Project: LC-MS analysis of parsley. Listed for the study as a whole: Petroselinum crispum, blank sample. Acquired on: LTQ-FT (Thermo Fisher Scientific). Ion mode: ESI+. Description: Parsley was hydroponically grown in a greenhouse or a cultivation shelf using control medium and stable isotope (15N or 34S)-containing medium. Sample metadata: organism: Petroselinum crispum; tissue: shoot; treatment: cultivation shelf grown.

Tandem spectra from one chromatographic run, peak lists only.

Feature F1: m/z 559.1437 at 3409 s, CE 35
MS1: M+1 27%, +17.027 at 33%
  245.9966; 10
  328.3625; 12
  377.0011; 12
  379.3723; 10
  395.1769; 100
  400.0267; 18
  439.4512; 12
  455.2367; 44
  468.3383; 13
  485.6892; 18
  497.3111; 29
  499.5692; 11
  513.2224; 10
  515.2365; 28
  522.4678; 13
  529.4770; 10
  540.5027; 91
  541.3035; 95

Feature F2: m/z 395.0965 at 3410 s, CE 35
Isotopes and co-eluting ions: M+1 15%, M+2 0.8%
  119.0702; 5
  127.0078; 2
  146.9304; 100
  165.0020; 5
  231.1591; 3
  291.1687; 13
  377.1642; 12

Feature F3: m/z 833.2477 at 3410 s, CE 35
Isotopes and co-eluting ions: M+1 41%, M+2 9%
  271.0343; 64
  433.0974; 8
  475.2303; 3
  519.1405; 100
  585.2432; 6

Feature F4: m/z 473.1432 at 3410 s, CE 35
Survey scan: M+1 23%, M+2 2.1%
  147.0349; 71
  164.8561; 2
  308.9910; 100
  340.0619; 5
  370.2956; 7
  396.2111; 3
  401.2012; 3
  420.4540; 4
  429.2995; 12
  432.0660; 4
  436.3159; 3
  441.2886; 3
  443.1534; 3
  445.9348; 3
  454.2089; 16
  455.2025; 29
  463.6948; 5
  464.4064; 2

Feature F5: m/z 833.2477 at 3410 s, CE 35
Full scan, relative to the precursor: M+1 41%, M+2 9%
  271.1029; 55
  272.0945; 2
  433.1001; 8
  475.2173; 2
  519.1865; 100
  520.1559; 5
  585.2088; 5

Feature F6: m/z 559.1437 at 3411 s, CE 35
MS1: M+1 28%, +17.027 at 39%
  311.1672; 18
  341.0059; 12
  354.3212; 11
  379.2535; 17
  394.4328; 17
  395.2540; 36
  424.3114; 21
  455.0197; 21
  485.5098; 10
  499.7106; 15
  513.2415; 11
  515.4246; 16
  526.2177; 13
  530.2217; 14
  531.2808; 20
  540.4279; 50
  541.3708; 100
  543.3046; 13

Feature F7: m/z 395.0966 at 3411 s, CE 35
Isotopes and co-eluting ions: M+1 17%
  118.9940; 4
  126.9043; 3
  146.9704; 100
  165.0387; 4
  231.0645; 2
  291.1319; 13
  377.1665; 15

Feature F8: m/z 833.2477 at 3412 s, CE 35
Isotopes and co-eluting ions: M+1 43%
  271.0710; 55
  433.1200; 9
  475.2053; 2
  519.1746; 100
  520.2662; 3
  585.2282; 4

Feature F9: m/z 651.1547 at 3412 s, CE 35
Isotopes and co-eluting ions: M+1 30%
  271.0762; 100
  433.2301; 6
  475.1375; 3
  501.1702; 2
  519.1348; 56
  565.1118; 5

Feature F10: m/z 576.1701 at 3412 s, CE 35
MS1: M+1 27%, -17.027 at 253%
  326.8740; 6
  331.1722; 7
  345.2868; 10
  359.0032; 8
  394.9675; 100
  396.1334; 35
  429.0245; 22
  447.2446; 43
  448.1759; 9
  465.0717; 89
  465.9809; 9
  492.1523; 8
  530.5311; 7
  531.5333; 9
  540.3502; 7
  557.7228; 11
  558.3667; 17
  559.3493; 12

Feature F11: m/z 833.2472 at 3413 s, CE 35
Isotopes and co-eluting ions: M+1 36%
  271.0509; 57
  272.1737; 2
  433.0994; 8
  475.1672; 2
  519.1380; 100
  520.1939; 5
  585.2615; 5

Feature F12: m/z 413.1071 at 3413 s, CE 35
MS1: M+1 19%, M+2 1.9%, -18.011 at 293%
  147.0706; 4
  395.0136; 100

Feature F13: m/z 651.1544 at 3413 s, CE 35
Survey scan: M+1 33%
  271.0859; 100
  403.0718; 2
  433.1136; 5
  475.1349; 4
  519.0924; 60
  565.0663; 6

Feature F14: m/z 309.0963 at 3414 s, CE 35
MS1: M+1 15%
  146.9737; 100
  165.0483; 6
  273.1289; 3
  291.0739; 31

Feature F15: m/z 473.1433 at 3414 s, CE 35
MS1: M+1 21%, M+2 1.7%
  147.0526; 35
  147.9554; 14
  256.1001; 15
  271.1282; 27
  292.2219; 18
  308.7576; 22
  309.7762; 15
  337.1584; 55
  344.3495; 42
  428.4873; 23
  429.2218; 34
  430.1297; 37
  437.1818; 13
  446.4409; 42
  455.3646; 85
  456.2562; 100
  464.5452; 20
  465.2902; 15

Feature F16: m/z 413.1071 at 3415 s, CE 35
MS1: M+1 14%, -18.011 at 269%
  147.0685; 4
  366.2847; 2
  377.1803; 2
  395.0311; 100

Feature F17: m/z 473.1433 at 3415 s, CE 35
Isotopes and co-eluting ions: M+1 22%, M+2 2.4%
  148.0826; 22
  306.3314; 19
  308.9768; 33
  310.2395; 17
  317.2483; 23
  336.9731; 41
  351.1679; 17
  400.0888; 30
  428.3698; 54
  429.3003; 80
  430.3214; 34
  432.7189; 37
  444.8419; 19
  446.3125; 60
  455.2724; 86
  456.3134; 100
  457.1033; 20
  459.9060; 26

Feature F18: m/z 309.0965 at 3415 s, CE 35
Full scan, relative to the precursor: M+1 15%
  146.9484; 100
  165.0697; 5
  273.1894; 3
  291.1307; 21

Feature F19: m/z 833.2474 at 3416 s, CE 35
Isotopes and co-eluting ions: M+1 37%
  271.1271; 61
  272.0949; 33
  433.1340; 7
  434.1938; 8
  475.1390; 2
  476.2568; 3
  519.1964; 68
  520.1552; 100
  521.2086; 2
  585.2947; 3
  586.2955; 7
  816.2711; 4

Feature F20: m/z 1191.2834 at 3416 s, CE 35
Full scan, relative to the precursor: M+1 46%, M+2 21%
  360.6704; 29
  579.2354; 35
  597.1658; 66
  599.6501; 31
  603.5675; 28
  674.4283; 30
  779.2037; 100
  845.5150; 36
  866.5222; 74
  884.5815; 23
  910.0873; 25
  1014.5115; 67
  1027.1704; 100
  1028.6200; 41
  1062.2136; 59
  1143.5085; 24
  1172.6372; 48
  1173.7988; 23

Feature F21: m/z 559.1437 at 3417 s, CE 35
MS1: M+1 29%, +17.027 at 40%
  243.1055; 15
  377.1608; 23
  397.0817; 20
  437.1331; 13
  456.3522; 22
  473.1721; 16
  482.2123; 12
  496.6905; 14
  498.2541; 12
  499.5474; 16
  500.2404; 34
  524.1175; 29
  528.2690; 26
  531.7314; 15
  541.2072; 71
  542.2206; 100
  543.2120; 16
  550.2595; 16

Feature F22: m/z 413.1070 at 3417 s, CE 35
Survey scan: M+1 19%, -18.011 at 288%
  147.0224; 4
  377.1461; 5
  395.0535; 100

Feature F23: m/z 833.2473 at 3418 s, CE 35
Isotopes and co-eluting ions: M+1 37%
  271.0687; 53
  272.0895; 32
  433.1390; 7
  434.1556; 7
  519.2086; 61
  520.1689; 100
  521.2123; 2
  585.2624; 2
  586.2841; 6
  816.2994; 2

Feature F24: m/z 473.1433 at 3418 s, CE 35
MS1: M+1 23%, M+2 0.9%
  147.1398; 42
  225.2006; 21
  275.2420; 20
  308.9203; 46
  310.1154; 35
  325.1459; 19
  337.3830; 38
  371.3803; 18
  391.3320; 19
  428.1191; 31
  429.2805; 58
  430.3448; 48
  431.2082; 20
  446.3953; 19
  455.2495; 87
  456.1458; 100
  456.7818; 24
  464.7581; 41

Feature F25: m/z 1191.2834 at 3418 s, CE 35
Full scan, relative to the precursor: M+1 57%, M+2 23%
  475.0242; 21
  519.2016; 74
  597.3312; 40
  651.2954; 17
  743.5455; 14
  761.1725; 32
  779.4297; 18
  866.2402; 13
  920.3611; 11
  972.9081; 17
  1009.1489; 10
  1027.2769; 100
  1074.5740; 12
  1085.4183; 13
  1106.7864; 12
  1146.6382; 14
  1158.7281; 20
  1172.5648; 16

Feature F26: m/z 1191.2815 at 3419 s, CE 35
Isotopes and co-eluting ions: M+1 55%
  489.4511; 9
  519.1429; 33
  579.4330; 8
  633.4734; 9
  737.7526; 17
  761.1093; 7
  778.9408; 7
  779.6602; 9
  830.4633; 6
  833.5642; 6
  845.0135; 27
  847.1506; 6
  891.9708; 9
  991.6036; 8
  1009.1270; 16
  1011.9028; 12
  1027.1392; 100
  1155.7839; 7

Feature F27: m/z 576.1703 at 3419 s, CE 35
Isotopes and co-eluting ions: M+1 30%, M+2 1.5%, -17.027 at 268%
  165.0467; 3
  217.0781; 3
  255.0122; 5
  309.0555; 3
  327.1023; 3
  345.1678; 14
  359.0660; 4
  394.4335; 7
  395.0819; 100
  411.1716; 2
  429.0442; 20
  447.2355; 50
  465.0591; 89
  482.1584; 2
  541.1274; 5
  557.4568; 5
  558.1945; 7
  558.8201; 4

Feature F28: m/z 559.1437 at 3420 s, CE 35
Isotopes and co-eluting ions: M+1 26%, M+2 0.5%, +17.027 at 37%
  271.2190; 8
  369.2843; 18
  378.9531; 12
  395.4767; 9
  407.2461; 10
  412.2224; 13
  415.0405; 10
  427.0893; 11
  470.4678; 8
  473.7709; 12
  479.1408; 11
  492.7609; 21
  514.5309; 29
  523.1821; 14
  532.2868; 10
  541.4280; 87
  542.4687; 100
  548.6691; 15

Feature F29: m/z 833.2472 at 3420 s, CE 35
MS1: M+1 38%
  271.0793; 58
  272.0730; 39
  272.9964; 2
  433.1384; 6
  434.1215; 7
  476.1917; 2
  519.1874; 65
  520.2003; 100
  521.1353; 8
  585.2502; 2
  586.2048; 7
  816.2037; 3

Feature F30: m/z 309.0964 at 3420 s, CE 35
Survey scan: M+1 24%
  146.9351; 100
  165.0256; 4
  179.0896; 2
  273.1144; 2
  291.1538; 22

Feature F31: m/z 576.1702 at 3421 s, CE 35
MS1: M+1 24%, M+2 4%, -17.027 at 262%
  199.0324; 2
  216.9817; 3
  234.1255; 3
  309.2279; 2
  325.0572; 3
  327.2758; 3
  345.0508; 16
  359.0564; 3
  395.0370; 100
  429.1685; 26
  447.1488; 54
  465.2007; 87
  540.9802; 5
  557.3412; 5
  558.5260; 14

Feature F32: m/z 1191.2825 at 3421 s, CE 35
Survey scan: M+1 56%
  433.0862; 4
  519.1867; 100
  597.2378; 7
  743.2650; 2
  761.1946; 5
  779.2350; 12
  845.3055; 8
  943.2086; 7
  991.1954; 4
  1009.1465; 11
  1027.1765; 60
  1173.3656; 2

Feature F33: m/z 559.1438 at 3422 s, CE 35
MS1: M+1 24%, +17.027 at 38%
  360.2811; 28
  397.2150; 14
  401.3412; 13
  422.2067; 24
  427.3217; 14
  499.3259; 21
  500.3171; 15
  520.0961; 14
  521.5564; 16
  528.2835; 47
  533.9299; 17
  540.8083; 20
  541.4153; 84
  542.2352; 100
  543.1074; 23
  543.8654; 17
  545.0192; 27
  550.6558; 16

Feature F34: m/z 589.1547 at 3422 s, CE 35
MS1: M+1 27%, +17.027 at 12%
  271.1360; 7
  301.1576; 6
  322.7892; 6
  348.2194; 4
  435.3507; 4
  441.5031; 4
  447.9891; 6
  465.4092; 6
  466.4549; 6
  520.6022; 4
  543.9492; 10
  545.4448; 9
  552.3907; 15
  553.4086; 14
  559.4562; 4
  570.5668; 41
  571.3657; 100
  572.7737; 7

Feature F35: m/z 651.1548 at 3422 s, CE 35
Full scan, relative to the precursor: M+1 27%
  271.0795; 100
  272.1187; 14
  403.1840; 3
  433.0989; 4
  475.1346; 3
  519.1501; 60
  520.1193; 16
  565.1100; 6

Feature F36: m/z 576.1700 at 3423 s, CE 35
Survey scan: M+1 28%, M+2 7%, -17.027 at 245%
  198.9141; 3
  217.1071; 6
  234.0550; 3
  255.0434; 4
  309.1139; 3
  325.1550; 6
  327.1513; 4
  345.0803; 18
  358.9916; 3
  395.0582; 95
  411.1088; 4
  429.0387; 25
  447.2368; 56
  465.0618; 100
  482.3817; 3
  540.6465; 2
  557.4646; 8
  558.5200; 9

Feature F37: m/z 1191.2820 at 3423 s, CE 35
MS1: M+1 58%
  433.1929; 5
  475.1822; 2
  519.1472; 100
  561.2363; 2
  597.2612; 5
  761.1532; 4
  779.2878; 16
  845.2632; 9
  943.1511; 10
  991.1831; 5
  1009.1992; 12
  1027.2145; 60

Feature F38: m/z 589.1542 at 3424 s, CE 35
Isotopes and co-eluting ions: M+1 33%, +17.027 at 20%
  271.2355; 11
  364.2612; 11
  423.3630; 15
  435.2387; 6
  436.2616; 6
  464.1813; 8
  466.2950; 9
  490.3641; 5
  506.7883; 5
  513.8049; 8
  544.2706; 10
  545.3735; 13
  553.2746; 22
  556.2710; 5
  561.4877; 6
  570.4823; 45
  571.3696; 100
  572.1020; 6

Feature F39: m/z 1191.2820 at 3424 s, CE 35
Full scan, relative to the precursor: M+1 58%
  434.0885; 3
  519.1400; 100
  520.2413; 61
  561.3654; 3
  562.2327; 4
  597.1759; 3
  598.4022; 6
  762.2153; 3
  779.2590; 8
  780.1985; 12
  846.2949; 10
  944.1891; 11
  992.1818; 5
  1009.7634; 9
  1010.4062; 13
  1027.1128; 21
  1028.2762; 90
  1174.2864; 3

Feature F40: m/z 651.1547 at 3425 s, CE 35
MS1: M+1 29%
  271.1113; 100
  272.0904; 13
  403.1733; 3
  433.0819; 4
  475.1569; 4
  519.1420; 63
  520.1539; 15
  565.1075; 5

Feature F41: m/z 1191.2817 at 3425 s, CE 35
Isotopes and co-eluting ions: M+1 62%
  433.2164; 5
  519.1669; 100
  561.1434; 4
  597.1959; 7
  615.3445; 2
  743.0956; 2
  761.2349; 4
  779.2606; 14
  845.2037; 7
  881.2004; 3
  943.2175; 10
  991.3534; 3
  1009.2620; 12
  1027.1228; 71
  1173.2961; 2

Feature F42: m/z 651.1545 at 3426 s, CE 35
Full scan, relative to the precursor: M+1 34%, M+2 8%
  271.1217; 100
  272.1597; 12
  403.1605; 2
  433.1864; 5
  475.1121; 4
  519.1548; 59
  520.2479; 12
  565.0880; 6

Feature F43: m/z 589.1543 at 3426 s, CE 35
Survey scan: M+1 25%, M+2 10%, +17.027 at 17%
  270.9484; 6
  299.1815; 7
  406.0983; 5
  423.3811; 9
  425.3166; 10
  436.1948; 6
  459.3408; 7
  464.9125; 11
  484.7498; 6
  488.9269; 8
  506.9772; 7
  507.7212; 7
  513.3113; 6
  545.4709; 9
  552.5220; 8
  553.4318; 22
  570.5594; 55
  571.5415; 100

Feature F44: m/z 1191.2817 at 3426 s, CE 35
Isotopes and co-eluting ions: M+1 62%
  433.2025; 8
  434.0424; 5
  519.1547; 100
  520.2150; 69
  597.3768; 7
  598.2543; 5
  743.8261; 4
  761.3236; 4
  779.1205; 10
  780.1869; 20
  846.2562; 14
  882.0411; 4
  944.1003; 10
  992.2438; 5
  1010.2667; 15
  1027.2397; 20
  1028.2480; 94
  1174.2966; 5

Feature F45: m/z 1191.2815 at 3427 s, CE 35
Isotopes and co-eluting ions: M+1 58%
  433.1305; 4
  434.2088; 3
  519.1696; 100
  520.2490; 73
  597.2179; 8
  598.3265; 5
  762.2576; 6
  779.1189; 9
  780.1868; 10
  845.3013; 4
  846.3666; 8
  944.2837; 8
  992.2239; 7
  1009.6276; 4
  1010.2767; 18
  1027.0725; 18
  1028.2141; 79
  1174.2607; 5

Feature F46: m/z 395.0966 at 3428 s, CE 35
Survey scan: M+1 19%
  119.0336; 5
  127.0068; 4
  146.9432; 100
  148.0481; 19
  165.0814; 4
  212.9793; 2
  291.1131; 11
  292.1943; 4
  377.1220; 14
  378.1549; 8

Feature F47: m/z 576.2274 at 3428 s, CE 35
  199.0013; 2
  217.1341; 6
  255.1987; 3
  309.1384; 4
  325.2409; 4
  343.1880; 2
  345.1077; 17
  359.1181; 3
  395.0654; 76
  410.8058; 3
  428.6583; 8
  429.2733; 19
  447.2102; 46
  465.1638; 100
  531.7897; 2
  541.3355; 3
  557.4204; 7
  558.6827; 17

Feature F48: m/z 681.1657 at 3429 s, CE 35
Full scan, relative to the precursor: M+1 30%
  258.1256; 3
  286.0634; 9
  287.1031; 2
  301.0974; 100
  302.1025; 15
  303.1814; 3
  463.1456; 8
  464.2386; 4
  505.1756; 5
  533.3030; 17
  534.3601; 3
  549.1355; 40
  551.3053; 32
  552.2808; 7
  595.0726; 7
  605.5034; 4
  662.4009; 12
  663.3666; 4

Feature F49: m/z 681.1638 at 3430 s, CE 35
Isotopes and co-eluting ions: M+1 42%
  257.9654; 3
  286.0791; 9
  301.1006; 100
  302.1353; 16
  387.3013; 2
  433.2991; 2
  463.1315; 5
  464.1288; 4
  505.1747; 4
  533.2646; 10
  534.3945; 3
  549.2441; 40
  551.2786; 26
  552.3178; 3
  595.0692; 3
  605.4662; 3
  662.3301; 9
  663.3597; 5

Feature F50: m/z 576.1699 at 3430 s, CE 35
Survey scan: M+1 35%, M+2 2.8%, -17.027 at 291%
  217.0555; 6
  234.0341; 5
  325.1518; 4
  345.0219; 19
  346.0881; 6
  394.9886; 35
  396.1753; 24
  411.2357; 6
  428.9729; 25
  430.2029; 9
  447.1504; 71
  448.1578; 18
  465.0988; 100
  466.1935; 25
  532.7092; 4
  533.4651; 5
  558.3893; 9
  559.2351; 13

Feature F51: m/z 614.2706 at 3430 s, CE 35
  267.9517; 12
  283.2694; 12
  339.2039; 14
  345.0963; 21
  363.9838; 14
  383.4203; 12
  431.9816; 52
  433.0423; 17
  434.1492; 17
  449.0311; 52
  450.0189; 58
  528.0394; 63
  532.2277; 12
  537.5651; 12
  569.4194; 91
  570.3906; 45
  595.3897; 100
  596.3845; 94

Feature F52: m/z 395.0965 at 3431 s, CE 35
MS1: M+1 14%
  118.9342; 5
  126.9678; 3
  146.9785; 100
  148.0492; 44
  164.9485; 5
  231.0647; 2
  291.1610; 11
  292.1529; 10
  377.1593; 11
  378.1880; 18

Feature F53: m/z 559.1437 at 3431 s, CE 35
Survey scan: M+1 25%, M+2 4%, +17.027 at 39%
  177.1822; 11
  245.0306; 12
  348.9133; 9
  395.2701; 18
  397.3962; 18
  413.4166; 20
  433.2170; 11
  494.2054; 12
  499.3869; 24
  502.0772; 8
  514.7560; 30
  515.4335; 22
  522.5606; 21
  523.4532; 11
  530.6185; 11
  531.4961; 13
  540.3881; 49
  541.3199; 100

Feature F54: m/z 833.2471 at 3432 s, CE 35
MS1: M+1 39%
  271.0912; 60
  433.1951; 9
  475.1910; 2
  519.1730; 100
  520.1971; 3
  585.3708; 5

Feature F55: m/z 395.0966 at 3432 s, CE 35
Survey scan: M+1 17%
  118.9796; 5
  126.9644; 3
  146.9673; 100
  165.0002; 5
  231.0812; 3
  291.1036; 14
  377.1359; 14

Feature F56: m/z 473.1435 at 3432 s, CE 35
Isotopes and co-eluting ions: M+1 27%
  147.0850; 35
  225.1220; 9
  303.2318; 7
  309.0178; 21
  311.1757; 11
  323.3384; 7
  331.3653; 7
  352.3806; 6
  411.2024; 6
  427.0421; 14
  429.3746; 17
  437.2886; 16
  451.8890; 8
  454.6722; 20
  455.2915; 100
  456.2528; 8
  457.7635; 7
  463.9104; 19

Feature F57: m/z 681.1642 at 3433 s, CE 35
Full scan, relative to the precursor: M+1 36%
  258.0901; 4
  286.0643; 10
  301.0894; 100
  302.2027; 15
  387.2379; 2
  463.1145; 7
  464.0681; 4
  505.0982; 4
  533.2604; 6
  534.3250; 2
  549.1318; 43
  551.2696; 19
  552.3060; 3
  595.0931; 5
  662.3294; 5
  663.3044; 3

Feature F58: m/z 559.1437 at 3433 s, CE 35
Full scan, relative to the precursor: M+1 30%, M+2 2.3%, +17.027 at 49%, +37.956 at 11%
  310.1453; 15
  311.1211; 10
  337.4012; 11
  353.0595; 10
  396.3038; 15
  403.0574; 16
  477.1597; 10
  494.5265; 16
  513.1335; 10
  515.2863; 48
  523.8032; 19
  533.8570; 10
  536.0451; 12
  540.4202; 63
  541.2645; 100
  542.7302; 12
  549.4350; 12
  550.2943; 10

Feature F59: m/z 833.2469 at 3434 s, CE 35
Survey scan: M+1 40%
  271.1457; 78
  433.1414; 7
  475.2534; 4
  519.1174; 100
  520.2530; 3
  585.2539; 7
  815.1813; 3

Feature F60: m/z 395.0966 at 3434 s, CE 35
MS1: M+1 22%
  118.9644; 5
  127.0146; 3
  146.9406; 100
  165.1026; 5
  230.9564; 3
  291.1476; 13
  377.2529; 13

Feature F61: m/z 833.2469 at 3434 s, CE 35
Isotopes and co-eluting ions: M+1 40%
  271.0292; 71
  272.0561; 8
  433.1467; 9
  475.0903; 3
  519.1273; 100
  520.1686; 15
  585.3041; 6
  815.2557; 3

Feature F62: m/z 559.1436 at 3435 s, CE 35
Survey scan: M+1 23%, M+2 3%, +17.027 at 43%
  375.2096; 14
  376.8620; 31
  395.1740; 14
  397.0694; 13
  409.1958; 13
  425.2476; 26
  448.3621; 13
  486.4703; 18
  492.9713; 15
  498.0005; 16
  499.0107; 23
  500.4003; 17
  514.7685; 17
  515.4122; 54
  522.5860; 25
  523.4847; 18
  540.3116; 78
  541.3976; 100

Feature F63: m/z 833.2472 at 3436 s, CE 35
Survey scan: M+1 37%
  271.0737; 69
  313.0600; 3
  433.2135; 8
  475.2502; 2
  519.1297; 100
  520.1640; 4
  585.1929; 7

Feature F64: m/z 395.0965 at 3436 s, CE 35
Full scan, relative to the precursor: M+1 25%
  119.0101; 5
  126.9829; 3
  146.9413; 100
  165.0691; 5
  231.1050; 4
  291.0628; 14
  377.1385; 15

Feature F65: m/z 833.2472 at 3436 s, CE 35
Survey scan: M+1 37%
  271.0984; 65
  272.1286; 7
  433.1076; 9
  475.0876; 3
  519.1331; 100
  520.1761; 15
  585.3154; 6
  815.3276; 2

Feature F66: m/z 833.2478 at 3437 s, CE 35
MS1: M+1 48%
  271.0917; 67
  272.0361; 9
  313.1877; 3
  433.1008; 6
  475.2999; 2
  519.1536; 100
  520.3087; 15
  585.2424; 7
  586.2841; 2
  747.3575; 2

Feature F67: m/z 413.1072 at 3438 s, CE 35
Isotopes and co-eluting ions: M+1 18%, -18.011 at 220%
  147.0505; 3
  301.2401; 2
  353.2109; 2
  359.1645; 2
  366.9803; 3
  371.3870; 3
  377.0661; 5
  395.0218; 100

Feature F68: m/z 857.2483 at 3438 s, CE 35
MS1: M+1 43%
  271.0960; 100
  313.2164; 6
  321.2572; 4
  367.2636; 7
  393.4138; 4
  519.1527; 54
  520.2140; 5
  551.3193; 4
  569.3076; 4
  573.2888; 9
  591.2375; 17
  609.1768; 13
  771.0248; 8
  802.9551; 6
  813.1546; 10
  821.1402; 12
  838.6981; 16
  839.3283; 90

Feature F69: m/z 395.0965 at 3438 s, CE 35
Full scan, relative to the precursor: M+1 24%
  119.0502; 6
  126.9789; 4
  146.9929; 100
  148.0591; 35
  165.0973; 4
  230.9812; 2
  291.1216; 10
  292.0868; 8
  377.2463; 16
  378.2776; 12

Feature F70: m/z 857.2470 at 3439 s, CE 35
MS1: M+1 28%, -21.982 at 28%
  271.2025; 92
  367.1777; 4
  433.2172; 3
  483.2813; 3
  501.1682; 4
  519.1871; 58
  555.3575; 4
  561.1067; 3
  573.3292; 8
  591.1314; 22
  609.3687; 7
  771.2786; 4
  803.2908; 7
  812.3788; 6
  813.3623; 12
  821.3434; 16
  838.6505; 11
  839.2537; 100

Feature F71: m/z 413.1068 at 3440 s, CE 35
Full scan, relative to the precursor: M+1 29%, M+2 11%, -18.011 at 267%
  146.9800; 4
  301.2479; 2
  353.3512; 3
  359.2695; 3
  367.1864; 4
  371.4561; 3
  377.3698; 3
  394.4614; 29
  395.1538; 100
  403.9825; 6

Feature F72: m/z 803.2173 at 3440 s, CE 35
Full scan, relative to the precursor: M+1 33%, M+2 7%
  287.1401; 54
  301.0820; 43
  302.2018; 25
  303.2562; 10
  337.1520; 65
  355.2043; 51
  469.2896; 16
  487.0209; 20
  517.0751; 100
  572.6334; 12
  641.4362; 14
  653.4798; 10
  671.0299; 11
  705.7048; 22
  758.4435; 21
  780.6119; 13
  784.4664; 54
  785.3089; 28

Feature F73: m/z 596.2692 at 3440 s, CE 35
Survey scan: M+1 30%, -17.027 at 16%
  180.9804; 3
  193.0094; 4
  221.1064; 3
  223.1503; 100
  301.1157; 7
  302.1424; 3
  320.9343; 3
  338.9720; 2
  381.2659; 5
  463.2679; 2
  464.1543; 4
  577.4213; 3
  578.3655; 6

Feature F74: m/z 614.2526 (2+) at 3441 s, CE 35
  346.0717; 20
  363.6360; 11
  365.4199; 32
  431.0405; 20
  431.9631; 31
  434.2910; 14
  448.8862; 19
  450.0993; 44
  524.2073; 11
  527.8908; 18
  551.5931; 16
  569.3155; 100
  570.3978; 49
  578.3119; 12
  585.5188; 15
  595.3349; 85
  596.3221; 84
  597.3192; 20
